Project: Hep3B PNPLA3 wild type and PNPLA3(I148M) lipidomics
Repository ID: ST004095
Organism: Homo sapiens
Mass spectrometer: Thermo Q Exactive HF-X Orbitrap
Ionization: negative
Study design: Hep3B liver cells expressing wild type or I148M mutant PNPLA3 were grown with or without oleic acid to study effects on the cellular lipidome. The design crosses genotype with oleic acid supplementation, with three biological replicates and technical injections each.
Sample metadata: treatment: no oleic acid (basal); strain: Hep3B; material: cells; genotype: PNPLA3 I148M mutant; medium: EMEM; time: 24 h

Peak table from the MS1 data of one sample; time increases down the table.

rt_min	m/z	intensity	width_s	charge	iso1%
14.72	1164.7626	1.5e5	7	1	76
14.72	892.6044	1.2e5	16	-	-
14.72	650.5726	8.9e4	6	-	-
14.72	930.5461	8.6e4	8	1	50
14.72	924.5283	4.8e4	7	-	-
14.72	959.6027	4.6e4	13	1	68
14.72	223.0279	4.3e4	12	-	-
14.73	815.6042	2.5e5	35	-	-
14.73	769.6214	1.6e5	14	-	-
14.73	894.6288	1.3e5	7	1	68
14.73	1096.8564	1.3e5	42	-	-
14.73	736.5742	1.1e5	7	-	-
14.73	668.5844	7.4e4	6	-	-
14.73	715.6123	5.8e4	45	-	-
14.73	650.5169	5.3e4	32	-	-
14.73	221.8783	4.8e4	9	-	-
14.73	629.4431	4.7e4	30	-	-
14.73	998.5329	4.4e4	4	-	-
14.75	897.6320	2.8e5	16	1	57
14.75	1508.9194	1.9e5	6	1	71
14.75	777.6344	1.8e5	34	-	-
14.75	811.5819	1.2e5	35	1	51
14.75	1423.8279	1.2e5	8	1	79
14.75	1323.3259	9.9e4	7	1	61
14.75	965.6197	7.1e4	15	-	-
14.75	718.5630	6.8e4	8	-	-
14.75	230.9858	3.9e4	66	-	-
14.76	1397.8510	1.1e5	7	1	64
14.76	859.5889	7.3e4	11	-	-
14.76	886.6444	7.2e4	28	-	-
14.76	1309.8358	6.9e4	12	-	-
14.76	1321.3269	6.4e4	5	1	112
14.76	1389.3141	4.9e4	7	1	83
14.78	829.6046	8.8e4	16	-	-
14.78	1100.7061	4.4e4	8	1	90
14.78	1392.3148	4.2e4	5	-	-
14.78	952.6212	4.0e4	26	-	-
14.79	1032.7208	3.8e5	9	1	59
14.79	843.5946	3.6e5	31	-	-
14.79	750.5288	5.9e4	37	1	49
14.79	943.6270	5.1e4	6	1	66
14.79	918.6293	4.9e4	12	-	-
14.79	699.4964	4.8e4	41	-	-
14.81	1249.8150	2.6e5	8	1	82
14.81	1168.7569	1.4e5	7	1	59
14.81	612.5575	1.1e5	7	1	45
14.81	770.6294	5.1e4	19	-	-
14.81	1310.8431	4.0e4	11	-	-
14.82	882.6235	3.1e5	19	1	57
14.82	624.5573	1.9e5	9	1	42
14.82	692.5451	1.9e5	11	1	42
14.82	732.5548	1.7e5	18	-	-
14.82	680.5455	8.2e4	7	1	51
14.82	1135.7194	5.7e4	22	1	66
14.84	1305.8406	3.0e5	5	1	85
14.84	834.5289	4.6e4	34	-	-
14.85	876.6249	8.0e4	6	-	-
14.87	242.9944	3.8e4	21	-	-
14.90	803.5893	1.9e5	5	-	-
14.91	214.4172	5.4e4	11	-	-
14.91	314.1122	4.3e4	19	-	-
14.93	222.8778	1.1e5	22	-	-
14.93	300.0964	1.1e5	24	-	-
14.93	1219.8042	7.5e4	7	1	77
14.93	220.8771	7.4e4	16	-	-
14.93	595.3251	4.5e4	28	-	-
14.93	224.8799	4.1e4	31	-	-
14.94	676.5887	3.0e5	6	1	41
14.94	1173.8001	4.3e4	5	-	-
14.94	1308.7334	4.0e4	4	1	50
14.96	1132.7704	1.8e5	6	1	79
14.96	1168.7524	1.2e5	6	-	-
14.96	1314.7520	1.0e5	6	1	92
14.96	219.8782	6.7e4	24	-	-
14.96	1382.7378	4.4e4	5	1	65
14.96	685.5059	4.1e4	30	1	47
14.97	866.5902	1.9e5	12	1	54
14.97	875.6859	1.2e5	14	1	62
14.97	657.4747	6.3e4	30	1	57
14.97	1038.6774	5.8e4	7	1	64
14.97	1170.7543	5.8e4	6	-	-
14.97	218.8775	5.1e4	7	-	-
14.99	805.6438	2.6e5	17	-	-
14.99	820.6095	1.9e5	18	1	50
14.99	893.6104	5.3e4	11	1	49
14.99	839.6156	4.2e4	9	-	-
15.00	1006.7044	4.0e4	16	1	71
15.02	774.5867	1.4e5	7	1	41
15.02	782.5708	7.9e4	8	1	67
15.02	706.5991	7.3e4	6	1	48
15.02	1094.7033	4.7e4	6	-	-
15.02	825.6354	4.0e4	10	-	-
15.04	872.6831	2.9e5	6	1	55
15.04	866.6314	8.8e4	18	-	-
15.04	968.5170	4.3e4	8	-	-
15.05	906.5453	1.5e5	10	1	47
15.05	806.6463	1.2e5	16	1	26
15.05	974.5331	7.6e4	9	1	46
15.05	900.5305	6.3e4	8	1	50
15.05	940.6704	4.5e4	5	1	60
